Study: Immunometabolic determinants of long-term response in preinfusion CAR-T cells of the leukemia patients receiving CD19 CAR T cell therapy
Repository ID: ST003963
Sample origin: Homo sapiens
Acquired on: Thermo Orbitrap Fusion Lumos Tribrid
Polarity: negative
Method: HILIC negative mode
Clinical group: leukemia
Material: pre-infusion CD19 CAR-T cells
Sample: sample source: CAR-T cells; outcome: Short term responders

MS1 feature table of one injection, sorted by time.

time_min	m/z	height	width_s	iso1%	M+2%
0.03	249.9702	9.2e4	1	-	-
0.04	191.0198	2.8e5	15	-	-
0.04	201.9069	2.7e5	5	-	-
0.04	114.9493	2.4e5	14	-	-
0.04	112.0153	1.8e5	38	-	-
0.04	85.0295	1.3e5	14	-	-
0.04	235.8703	1.2e5	7	-	-
0.04	96.9696	1.1e5	15	-	-
0.04	157.1234	8.6e4	6	-	-
0.04	257.9471	8.2e4	45	-	-
0.04	202.8093	6.7e4	6	-	-
0.04	142.9249	5.9e4	5	-	-
0.04	143.0462	5.1e4	51	-	-
0.04	171.1389	5.0e4	7	-	-
0.04	315.8940	4.1e4	4	-	-
0.04	171.0413	3.2e4	23	-	-
0.04	185.1547	3.1e4	6	-	-
0.05	101.0608	2.5e5	6	-	-
0.05	87.0451	1.7e5	5	-	-
0.05	289.0869	1.4e5	3	-	-
0.05	129.0306	1.4e5	53	-	-
0.05	316.8902	1.2e5	5	20	-
0.05	86.0247	1.1e5	10	-	-
0.05	96.0091	1.0e5	36	-	-
0.05	78.9590	7.2e4	11	-	-
0.05	143.1077	6.9e4	10	-	-
0.05	129.0921	6.7e4	10	-	-
0.05	146.0248	5.2e4	17	-	-
0.05	199.1710	4.7e4	11	-	-
0.05	153.0193	4.4e4	13	-	-
0.05	222.8842	4.0e4	20	-	-
0.05	244.9312	3.6e4	4	-	-
0.05	115.9494	3.3e4	11	-	-
0.05	109.0296	3.1e4	15	-	-
0.06	111.0088	1.1e5	27	-	-
0.06	220.8870	1.1e5	10	-	-
0.06	174.9339	1.1e5	46	-	-
0.06	287.9789	9.7e4	3	-	-
0.06	287.9754	7.0e4	13	-	-
0.06	144.0302	4.5e4	25	-	-
0.06	74.0247	4.2e4	42	-	-
0.06	97.0044	3.6e4	20	-	-
0.06	196.8435	3.2e4	10	-	-
0.06	284.8633	3.1e4	13	-	-
0.06	288.9759	3.1e4	4	-	-
0.06	182.0458	3.0e4	8	-	-
0.06	162.9339	3.0e4	11	-	-
0.06	260.9969	2.7e4	38	-	-
0.07	112.0041	1.6e5	18	-	-
0.07	113.9943	1.5e5	11	-	-
0.07	115.0764	1.0e5	11	-	-
0.07	243.8993	6.9e4	21	-	-
0.07	142.9441	5.5e4	15	-	-
0.07	110.0248	4.7e4	53	-	-
0.07	168.0302	4.5e4	40	-	-
0.07	140.9943	3.5e4	16	-	-
0.07	125.0607	2.9e4	14	-	-
0.07	185.0571	2.8e4	5	-	-
0.07	206.1548	2.6e4	14	-	-
0.08	116.9336	2.5e5	6	-	-
0.08	115.0037	2.4e5	53	-	-
0.08	292.8914	1.9e5	39	-	-
0.08	158.9445	1.2e5	5	-	-
0.08	310.9020	1.0e5	44	-	-
0.08	158.9462	9.8e4	9	-	-
0.08	236.9529	8.9e4	9	-	-
0.08	221.0307	8.4e4	47	-	-
0.08	208.9346	5.8e4	11	-	-
0.08	178.9838	4.4e4	16	-	-
0.08	293.8909	4.1e4	23	-	-
0.08	336.8986	3.7e4	25	-	-
0.08	235.9538	3.0e4	4	-	-
0.08	162.9399	2.9e4	12	-	-
0.08	80.9168	2.9e4	4	-	-
0.08	139.0641	2.9e4	32	-	-
0.08	165.0556	2.8e4	23	-	-
0.08	196.9947	3.2e5	52	-	-
0.08	127.0149	2.2e5	31	-	-
0.08	202.0963	2.0e5	7	-	-
0.08	233.9242	1.3e5	47	-	-
0.08	127.0401	1.1e5	37	-	-
0.08	311.9746	8.6e4	11	-	-
0.08	257.9606	7.4e4	23	-	-
0.08	280.9973	7.2e4	17	-	-
0.08	123.0200	6.9e4	30	-	-
0.08	197.0610	5.8e4	3	-	-
0.08	97.0295	5.8e4	19	-	-
0.08	334.9384	5.7e4	19	-	-
0.08	125.0244	5.0e4	22	-	-
0.08	258.9577	5.0e4	26	-	-
0.08	183.1026	4.2e4	52	-	-
0.08	96.0203	4.1e4	19	-	-
0.08	135.9481	4.0e4	4	-	-
0.08	276.9313	3.8e4	20	-	-
0.08	278.9871	3.4e4	45	-	-
0.08	93.0346	3.1e4	15	-	-
0.08	339.9273	3.1e4	21	-	-
0.08	167.0711	2.9e4	9	-	-
0.09	202.0580	2.1e5	4	-	-
0.09	141.0305	1.2e5	33	-	-
0.09	120.0568	1.0e5	33	-	-
0.09	118.0298	7.5e4	5	-	-
0.09	291.9886	7.5e4	30	-	-
0.09	149.0609	4.8e4	13	-	-
0.09	157.0256	3.8e4	33	-	-
0.10	117.0557	1.3e5	49	-	-
0.10	110.0360	3.8e4	21	-	-
0.10	293.0028	3.8e4	50	-	-
0.10	155.0350	3.6e4	26	-	-
0.10	80.0016	3.6e4	10	-	-
0.10	142.0145	3.5e4	30	-	-
0.10	140.9861	3.2e4	11	-	-
0.11	111.0201	2.8e5	35	-	-
0.11	103.0149	2.5e5	16	-	-
0.11	83.0251	2.0e5	44	-	-
0.11	112.9886	1.8e5	4	-	-
0.11	109.9996	1.2e5	11	-	-
0.11	149.0244	1.1e5	30	-	-
0.11	87.0200	1.1e5	24	-	-
0.11	202.1055	9.1e4	7	-	-
0.11	154.0146	7.8e4	27	-	-
0.11	85.0064	7.3e4	6	-	-
0.11	127.0037	6.6e4	13	-	-
0.11	89.8136	4.9e4	18	-	-
0.11	153.0557	4.5e4	16	-	-
0.11	138.9875	4.3e4	44	-	-
0.11	163.0036	3.7e4	13	-	-
0.11	82.0411	3.2e4	2	-	-
0.11	245.8948	3.1e4	19	-	-
0.11	83.0138	2.9e4	16	-	-
0.12	122.0329	1.5e5	34	-	-
0.12	292.9457	9.9e4	40	-	-
0.12	115.0149	9.6e4	34	-	-
0.12	201.6857	8.4e4	6	-	-
0.12	113.0357	6.3e4	43	-	-
0.12	156.0302	5.6e4	33	-	-
0.12	243.9168	4.3e4	22	-	-
0.12	83.0502	4.0e4	50	-	-
0.12	162.0421	4.0e4	31	-	-
0.12	202.0126	3.5e4	3	-	-
0.12	127.9989	3.5e4	28	-	-
0.12	302.0548	2.9e4	45	-	-
0.13	95.0251	3.1e5	35	-	-
0.13	135.0451	2.0e5	20	-	-
0.13	178.2917	5.8e4	7	-	-
0.13	109.0408	5.3e4	53	-	-
0.13	140.0353	5.2e4	40	-	-
0.13	316.9820	5.0e4	33	-	-
0.13	118.9653	3.2e4	49	-	-
0.14	124.0040	1.3e5	24	-	-
0.14	76.9700	8.6e4	52	-	-
0.14	166.0509	7.8e4	23	-	-
0.14	116.9239	5.5e4	8	-	-
0.14	173.0041	5.3e4	31	-	-
0.14	323.9610	5.0e4	51	-	-
0.14	139.0400	4.6e4	36	-	-
0.14	198.9908	3.3e4	46	-	-
0.14	180.0417	3.0e4	9	-	-
0.15	198.9546	5.5e4	39	-	-
0.15	130.9573	4.8e4	45	-	-
0.15	120.0166	4.5e4	46	-	-
0.15	163.0400	3.4e4	23	-	-
0.15	309.1709	3.3e4	23	-	-
0.15	202.1288	3.0e4	9	-	-
0.16	119.9470	1.1e5	44	-	-
0.16	409.1081	5.4e4	2	-	-
0.16	288.0182	3.6e4	10	-	-
0.16	154.0509	3.3e4	10	-	-
0.16	113.0244	1.6e5	42	-	-
0.17	99.0088	2.3e5	37	-	-
0.17	112.9899	1.1e5	7	-	-
0.17	126.9050	7.7e4	54	-	-
0.17	105.0378	4.6e4	27	-	-
0.17	150.1011	4.3e4	27	-	-
0.17	121.9441	4.1e4	43	-	-
0.17	197.9939	3.5e4	39	-	-
0.17	158.9490	3.2e4	3	-	-
0.17	92.9280	3.2e4	41	-	-
0.18	116.9337	2.4e5	9	-	-
0.18	234.9758	1.6e5	26	-	-
0.18	312.8229	8.9e4	76	-	-
0.18	158.9467	7.6e4	6	-	-
0.18	123.0088	7.1e4	23	-	-
0.18	143.0353	6.8e4	62	-	-
0.18	155.8657	6.0e4	46	-	-
0.18	314.9280	4.8e4	21	-	-
0.18	275.0358	4.5e4	31	-	-
0.18	210.9310	3.2e4	2	-	-
0.18	185.1547	2.9e4	8	-	-
0.19	202.0580	1.2e5	6	-	-
0.19	138.9408	7.0e4	11	-	-
0.19	111.0452	5.1e4	43	-	-
0.20	236.9712	5.4e4	22	-	-
0.20	86.0014	3.9e4	6	-	-
0.21	202.0444	8.6e4	10	-	-
0.21	243.0063	4.0e4	47	-	-
0.21	126.0560	3.0e4	52	-	-
0.22	102.0098	1.4e5	49	-	-
0.22	98.9756	5.0e4	26	-	-
0.22	297.9589	4.8e4	27	-	-
0.22	199.0362	4.2e4	44	-	-
0.22	116.0434	4.2e4	53	-	-
0.23	263.9496	2.5e5	52	-	-
0.23	234.9215	9.7e4	46	-	-
0.23	178.2918	4.8e4	10	-	-
0.23	187.0978	4.6e4	37	-	-
0.23	258.9208	4.0e4	11	-	-
0.24	215.8767	6.0e4	39	-	-
0.24	135.0506	5.1e4	31	-	-
0.24	142.0509	4.3e4	51	-	-
0.24	291.1997	3.0e4	46	-	-
0.24	211.0978	2.9e4	43	-	-
0.24	187.1341	2.8e4	47	-	-
0.24	202.1178	2.8e4	3	-	-
0.24	160.8683	2.7e4	11	-	-
0.24	184.9380	1.9e5	44	-	-
0.24	201.6838	1.1e5	7	-	-
0.24	138.9407	7.8e4	6	-	-
0.24	124.0404	3.4e4	52	-	-
0.24	222.1575	2.8e4	5	-	-
0.24	84.0091	2.7e4	4	-	-
0.25	103.0401	1.3e5	45	-	-
0.25	141.0557	5.8e4	28	-	-
0.26	112.9900	6.8e4	4	-	-
0.26	264.9502	2.8e4	41	-	-
0.28	112.9906	9.8e4	2	-	-
0.28	213.1135	2.9e4	46	-	-
0.29	116.9338	2.1e5	7	-	-
0.29	213.8796	1.5e5	39	-	-
0.29	113.9943	1.4e5	9	-	-
0.29	158.9458	9.2e4	5	-	-
0.29	155.0463	5.9e4	46	-	-
0.29	135.9499	5.9e4	5	-	-
0.29	135.9509	4.6e4	8	-	-
0.29	305.9867	3.2e4	42	-	-
0.30	153.8686	8.6e4	47	-	-
0.30	135.9480	6.2e4	7	-	-
0.30	94.9950	5.0e4	36	-	-
0.30	243.1792	3.8e4	48	-	-
0.30	182.0459	2.9e4	19	-	-
0.30	231.9780	2.8e4	18	-	-
0.30	137.0275	2.8e4	47	-	-
0.31	258.9208	3.5e4	19	-	-
0.31	183.0658	2.6e4	4	-	-
0.32	139.9381	2.4e5	26	-	-
0.32	147.0300	2.6e4	5	-	-
0.32	202.0612	2.8e5	5	-	-
0.32	202.0530	1.9e5	3	-	-
0.32	287.9755	7.0e4	9	-	-
0.32	164.9512	2.9e4	35	-	-
0.34	268.9421	1.7e5	29	-	-
0.34	215.9598	9.5e4	28	-	-
0.34	156.0013	6.5e4	52	-	-
0.34	288.0182	3.9e4	8	-	-
0.35	177.9032	9.4e4	43	-	-
0.36	255.8220	2.1e5	46	-	-
0.36	259.8161	6.7e4	37	-	-
0.36	315.8333	6.4e4	32	-	-
0.36	219.8453	4.4e4	24	-	-
0.36	230.9797	3.2e4	34	-	-
0.37	257.8190	1.8e5	47	-	-
0.37	187.8611	1.1e5	37	-	-
0.37	189.8580	8.0e4	36	-	-
0.37	261.8922	3.7e4	27	-	-
0.37	221.8418	3.0e4	24	-	-
0.38	127.0035	3.7e4	4	-	-
0.39	317.8304	4.0e4	31	-	-
0.39	233.9784	3.7e4	41	-	-
0.40	208.9306	3.6e4	15	-	-
0.40	157.0619	3.5e4	51	-	-
0.40	158.8711	3.4e4	46	-	-
0.40	206.1548	2.7e4	33	-	-
0.41	244.9758	6.0e4	52	-	-
0.41	208.9838	4.9e4	51	-	-
0.41	130.0510	3.0e4	46	-	-
0.41	202.1121	4.5e4	13	-	-
0.41	241.8986	4.1e4	36	-	-
0.41	432.9535	3.9e4	52	-	-
0.41	130.0591	3.0e4	48	-	-
0.42	94.9806	3.1e5	7	-	-
0.42	269.9155	4.3e4	41	-	-
0.42	220.1470	3.9e4	50	-	-
0.42	162.8390	3.8e4	26	-	-
0.42	172.1060	2.7e4	12	-	-
0.43	116.9339	1.6e5	3	-	-
0.43	160.8420	4.4e4	45	-	-
0.43	208.9212	3.2e4	38	-	-
0.44	216.8770	4.4e4	13	-	-
0.45	158.9425	5.9e4	7	-	-
0.45	168.9994	4.4e4	24	-	-
0.45	177.9132	4.0e4	40	-	-
0.46	145.0870	4.4e4	53	-	-
0.46	89.8135	3.9e4	7	-	-
0.47	202.1088	7.2e4	4	-	-
0.47	118.0047	7.1e4	59	-	-
0.47	85.0065	5.8e4	22	-	-
0.47	235.9500	2.6e4	12	-	-
0.48	94.9719	1.3e5	51	-	-
0.48	136.9912	6.9e4	53	-	-
0.48	135.9502	6.4e4	10	-	-
0.48	109.9421	2.3e5	29	-	-
0.49	158.9119	1.1e5	58	-	-
0.50	139.9381	2.4e5	3	-	-
0.50	160.9115	1.1e5	58	-	-
0.50	127.0036	3.8e4	7	-	-
0.50	227.0925	3.8e4	4	-	-
0.51	202.0994	1.5e5	9	-	-
0.51	214.8797	1.4e5	36	-	-
0.51	138.9410	9.4e4	33	-	-
0.51	287.9755	7.0e4	3	-	-
0.51	197.0934	4.4e4	50	-	-
0.51	88.9880	2.8e4	17	-	-
0.52	187.0610	3.8e4	49	-	-
0.52	172.0618	2.7e4	41	-	-
0.54	118.9269	2.1e5	9	-	-
0.54	202.0572	1.5e5	3	-	-
0.54	135.9394	2.9e4	4	-	-
0.54	336.8987	2.8e4	5	-	-
0.55	113.9943	1.4e5	14	-	-
0.55	162.9400	2.8e4	21	-	-
0.56	178.2925	4.2e4	8	-	-
0.56	219.8454	3.2e4	14	-	-
0.56	127.0036	3.2e4	4	-	-
0.56	356.1714	3.2e4	9	-	-
0.57	158.9459	7.9e4	18	-	-
0.58	135.9503	7.9e4	17	-	-
0.58	85.0066	5.1e4	12	-	-
0.58	158.9468	4.7e4	17	-	-
0.58	165.0556	2.7e4	13	-	-
0.59	288.0183	3.7e4	11	-	-
0.59	195.9063	3.6e4	8	-	-
0.60	264.9400	5.5e4	51	-	-
0.60	180.0339	3.1e4	44	-	-
0.60	273.1345	3.1e4	30	-	-
0.60	257.1394	2.8e4	25	-	-
0.60	200.9122	2.7e4	7	-	-
0.61	271.2276	3.4e4	47	-	-
0.62	280.9522	3.1e5	6	-	-
0.62	288.0089	1.1e5	15	-	-
0.62	111.9375	1.0e5	50	-	-
0.62	74.7356	6.9e4	3	-	-
0.62	79.9572	6.1e4	3	-	-
0.62	74.7370	5.7e4	3	-	-
0.62	291.9697	5.6e4	51	-	-
0.62	193.8804	4.3e4	26	-	-
0.62	97.9313	3.4e4	20	-	-
0.62	217.1080	3.1e4	28	-	-
0.62	144.9919	2.9e4	20	-	-
0.63	105.9605	1.6e5	3	-	-
0.63	201.6861	1.0e5	11	-	-
0.63	186.9335	8.4e4	44	-	-
0.63	143.9914	8.4e4	45	-	-
0.63	202.1057	7.8e4	12	-	-
0.63	90.0098	3.0e4	3	-	-
0.64	85.9996	6.6e4	17	-	-
0.64	253.0831	5.8e4	3	-	-
0.64	156.9908	3.2e4	48	-	-
0.64	286.8886	2.8e4	10	-	-
0.65	141.9376	6.9e4	45	-	-
0.66	109.9421	2.7e5	29	-	-
0.66	136.9484	1.6e5	47	-	-
0.66	162.9560	6.7e4	39	-	-
0.66	161.0456	4.1e4	51	-	-
0.66	181.0253	2.7e4	13	-	-
0.67	116.9340	2.0e5	9	-	-
0.67	94.0047	9.7e4	4	-	-
0.67	202.1152	3.8e4	11	-	-
0.67	116.9233	3.5e4	4	-	-
0.67	138.9377	2.8e4	24	-	-
0.68	265.9468	1.1e5	51	-	-
0.68	201.6810	6.8e4	4	-	-
0.68	202.0386	6.1e4	7	-	-
0.68	372.9718	5.4e4	44	-	-
0.68	136.0404	4.7e4	8	-	-
0.68	288.0182	3.6e4	8	-	-
0.68	202.0201	3.4e4	4	-	-
0.68	127.0036	3.1e4	7	-	-
0.68	229.1440	2.8e4	45	-	-
0.70	135.9509	5.8e4	12	-	-
0.70	352.2128	2.7e4	11	-	-
0.71	249.0226	1.2e5	3	-	-
0.71	160.8683	2.8e4	25	-	-
0.72	435.9575	3.0e5	3	-	-
0.72	195.8756	2.9e4	14	-	-
0.72	213.0550	2.7e4	7	-	-
0.72	159.1025	3.5e4	52	-	-
0.72	124.9840	3.3e4	45	-	-
0.72	356.1716	3.2e4	6	-	-
0.72	195.9064	3.1e4	9	-	-
0.74	202.0577	2.3e5	12	-	-
0.74	113.9943	1.3e5	11	-	-
0.74	224.0564	7.8e4	4	-	-
0.74	125.0607	2.9e4	8	-	-
0.74	260.9970	2.6e4	3	-	-
0.75	202.0454	8.1e4	4	-	-
0.76	267.0904	8.1e4	52	-	-
0.76	300.9473	3.0e4	5	-	-
0.77	139.9381	3.0e5	18	-	-
0.77	307.1948	1.7e5	4	18	-
0.77	132.8678	1.1e5	6	-	-
